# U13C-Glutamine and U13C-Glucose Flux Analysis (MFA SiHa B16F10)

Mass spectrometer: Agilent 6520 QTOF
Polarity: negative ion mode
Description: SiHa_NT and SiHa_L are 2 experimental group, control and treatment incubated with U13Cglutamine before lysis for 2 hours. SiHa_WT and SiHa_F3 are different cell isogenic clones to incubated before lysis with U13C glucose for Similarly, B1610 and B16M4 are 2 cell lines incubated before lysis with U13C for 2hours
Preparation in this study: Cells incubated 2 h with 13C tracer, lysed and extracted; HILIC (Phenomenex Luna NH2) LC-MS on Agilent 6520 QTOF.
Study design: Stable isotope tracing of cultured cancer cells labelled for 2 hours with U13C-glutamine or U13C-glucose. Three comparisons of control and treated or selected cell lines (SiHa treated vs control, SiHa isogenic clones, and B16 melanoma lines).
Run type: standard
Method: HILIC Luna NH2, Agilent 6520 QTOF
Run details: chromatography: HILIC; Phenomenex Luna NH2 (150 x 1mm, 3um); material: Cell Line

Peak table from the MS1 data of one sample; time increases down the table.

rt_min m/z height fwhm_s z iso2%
27.11 509.308 1.5e3 15 - -
27.11 495.302 1.4e3 22 - -
27.11 623.369 1.4e3 45 - -
27.11 280.985 1.4e3 9 - -
27.11 293.179 1.3e3 16 - -
27.11 635.358 1.2e3 20 - -
27.11 168.968 1.2e3 10 - -
27.11 483.303 1.2e3 8 - -
27.11 675.369 1.1e3 20 - -
27.11 320.165 1.0e3 28 - -
27.11 809.407 1.0e3 30 - -
27.11 757.404 9.9e2 15 - -
27.13 449.288 2.3e3 48 - -
27.13 345.013 2.3e3 8 - -
27.13 491.303 1.8e3 51 - -
27.13 350.032 1.4e3 8 - -
27.13 621.351 1.2e3 25 - -
27.13 683.377 1.1e3 7 - -
27.13 537.184 1.1e3 12 - -
27.13 331.250 1.1e3 8 - -
27.13 624.350 1.1e3 14 - -
27.13 591.334 1.0e3 6 - -
27.13 527.315 9.5e2 8 - -
27.14 643.372 2.3e3 8 - -
27.14 735.371 1.6e3 46 - -
27.14 487.282 1.3e3 15 - -
27.14 793.399 1.2e3 11 - -
27.14 819.421 1.2e3 36 - -
27.14 637.369 1.0e3 9 - -
27.14 502.310 1.0e3 9 - -
27.14 647.364 9.7e2 10 - -
27.14 847.443 9.6e2 17 - -
27.14 707.381 9.6e2 8 - -
27.16 701.389 1.9e3 37 1 61
27.16 463.278 1.8e3 12 - -
27.16 486.971 1.5e3 19 - -
27.16 729.395 1.2e3 19 - -
27.16 737.370 1.2e3 22 - -
27.16 581.351 1.2e3 11 - -
27.16 535.321 1.2e3 38 - -
27.16 404.991 1.1e3 6 - -
27.16 490.294 1.1e3 20 - -
27.16 674.362 9.9e2 26 - -
27.16 479.269 9.6e2 8 - -
27.18 380.979 2.3e3 22 - -
27.18 700.386 1.9e3 24 - -
27.18 325.034 1.8e3 22 - -
27.18 213.189 1.5e3 20 - -
27.18 625.372 1.4e3 9 - -
27.18 350.085 1.4e3 12 - -
27.18 369.119 1.3e3 15 - -
27.18 533.315 1.2e3 15 - -
27.18 523.299 1.1e3 6 - -
27.18 520.318 1.1e3 25 - -
27.18 507.299 1.0e3 20 - -
27.18 394.978 1.0e3 17 - -
27.19 404.234 1.9e3 27 - -
27.19 477.289 1.6e3 44 - -
27.19 453.000 1.5e3 21 - -
27.19 269.221 1.3e3 10 - -
27.19 363.209 1.2e3 18 - -
27.19 409.995 1.2e3 12 - -
27.21 519.328 2.0e3 45 - -
27.21 717.390 1.6e3 26 - -
27.21 565.330 1.1e3 9 - -
27.23 444.974 2.0e3 19 - -
27.23 199.173 1.9e3 18 - -
27.23 489.297 1.8e3 105 - -
27.23 430.977 1.5e3 14 - -
27.23 208.941 1.4e3 17 - -
27.23 446.271 1.4e3 24 - -
27.23 263.106 1.4e3 28 - -
27.23 644.362 1.3e3 31 - -
27.23 257.089 1.2e3 13 - -
27.23 430.250 1.2e3 44 - -
27.23 428.008 9.7e2 7 - -
27.24 227.205 2.1e3 23 - -
27.24 465.288 1.7e3 18 - -
27.24 295.891 1.5e3 33 - -
27.24 617.358 1.4e3 24 - -
27.24 761.394 1.1e3 17 - -
27.24 553.819 9.6e2 6 - -
27.26 361.192 2.4e3 136 - -
27.26 277.128 1.5e3 19 - -
27.26 209.073 1.4e3 32 - -
27.26 243.197 1.2e3 14 - -
27.26 793.410 1.1e3 17 - -
27.26 751.376 1.0e3 15 - -
27.26 533.322 1.0e3 31 - -
27.28 418.250 2.0e3 61 - -
27.28 457.838 1.6e3 12 - -
27.28 420.238 1.5e3 18 - -
27.28 737.380 1.2e3 25 - -
27.29 418.247 2.1e3 12 - -
27.29 517.093 1.9e3 7 - -
27.29 494.293 1.5e3 25 - -
27.29 430.973 1.4e3 47 - -
27.29 175.167 1.1e3 29 - -
27.31 447.276 2.3e3 42 - -
27.31 463.280 1.6e3 6 - -
27.31 494.968 1.6e3 13 - -
27.31 483.309 1.3e3 9 - -
27.31 306.155 1.2e3 9 - -
27.31 404.985 1.2e3 39 - -
27.31 487.290 1.2e3 7 - -
27.33 318.155 2.0e3 17 - -
27.33 517.094 2.0e3 19 - -
27.33 659.358 1.3e3 18 - -
27.33 168.969 1.3e3 14 - -
27.33 347.210 1.0e3 14 - -
27.33 520.847 9.6e2 14 - -
27.34 433.286 1.9e3 44 - -
27.34 235.114 1.7e3 66 - -
27.34 377.191 1.5e3 55 - -
27.34 288.917 1.4e3 12 - -
27.34 553.330 9.7e2 17 - -
27.36 404.234 2.0e3 81 - -
27.36 465.284 1.5e3 5 - -
27.36 364.892 1.0e3 49 - -
27.36 649.364 9.5e2 7 - -
27.38 297.156 2.2e3 21 - -
27.38 202.058 1.4e3 33 - -
27.38 503.293 1.3e3 7 - -
27.38 279.166 1.2e3 10 - -
27.38 460.296 1.2e3 7 - -
27.38 521.302 1.0e3 24 - -
27.38 430.256 1.0e3 13 - -
27.38 389.224 1.0e3 28 - -
27.38 268.154 1.0e3 14 - -
27.38 737.370 9.7e2 18 - -
27.39 448.266 2.0e3 79 - -
27.39 277.125 1.8e3 20 - -
27.39 293.174 1.6e3 6 - -
27.39 667.376 1.1e3 22 - -
27.39 481.285 9.7e2 12 - -
27.41 273.013 1.1e3 15 - -
27.41 209.070 1.1e3 6 - -
27.43 408.168 1.8e3 9 - -
27.43 325.188 1.3e3 17 - -
27.43 363.206 1.2e3 31 - -
27.43 254.025 1.1e3 31 - -
27.43 581.356 1.0e3 15 - -
27.43 524.301 1.0e3 17 - -
27.43 539.312 9.8e2 13 - -
27.44 346.122 2.1e3 10 - -
27.44 463.274 2.0e3 27 - -
27.44 334.149 1.9e3 49 - -
27.44 439.883 1.5e3 8 - -
27.44 256.962 1.4e3 22 - -
27.44 270.943 1.2e3 46 - -
27.44 434.265 1.2e3 26 - -
27.44 499.304 1.2e3 49 - -
27.44 350.110 1.1e3 12 - -
27.46 304.173 1.9e3 70 - -
27.46 483.309 1.3e3 22 - -
27.46 217.105 1.3e3 23 - -
27.46 553.820 1.2e3 76 - -
27.46 997.010 1.1e3 29 - -
27.46 269.245 9.8e2 14 - -
27.48 196.997 2.5e3 204 - -
27.48 267.153 2.0e3 15 - -
27.48 295.895 1.6e3 14 - -
27.48 477.292 1.5e3 75 - -
27.48 417.263 1.2e3 16 - -
27.48 306.154 1.2e3 7 - -
27.48 247.047 1.1e3 22 - -
27.48 491.803 9.8e2 27 - -
27.49 337.065 1.0e3 17 - -
27.49 793.398 9.5e2 11 - -
27.51 293.045 1.1e3 21 - -
27.51 339.182 1.1e3 11 - -
27.53 379.254 1.6e3 19 - -
27.53 494.958 1.2e3 11 3 -
27.54 208.937 2.3e3 27 - -
27.54 379.248 1.5e3 8 - -
27.54 210.934 1.5e3 27 - -
27.54 349.080 1.3e3 21 - -
27.54 468.165 1.2e3 9 - -
27.54 608.366 1.2e3 11 - -
27.54 493.301 1.0e3 7 - -
27.54 273.009 9.9e2 7 - -
27.56 347.102 1.6e3 7 - -
27.56 551.332 9.6e2 22 - -
27.58 176.898 2.1e3 12 - -
27.58 259.924 1.9e3 103 - -
27.58 293.177 1.4e3 6 - -
27.58 116.964 1.1e3 21 - -
27.59 360.124 1.9e3 25 - -
27.59 705.996 1.6e3 74 - -
27.59 519.110 1.5e3 30 - -
27.59 263.102 1.5e3 11 - -
27.59 288.914 1.4e3 17 - -
27.59 420.240 1.1e3 9 - -
27.61 223.031 9.5e2 28 - -
27.63 483.300 1.0e3 9 - -
27.63 349.085 1.0e3 9 - -
27.64 449.291 1.5e3 4 - -
27.64 446.268 1.1e3 5 - -
27.64 372.958 9.8e2 10 - -
27.66 202.060 1.3e3 8 - -
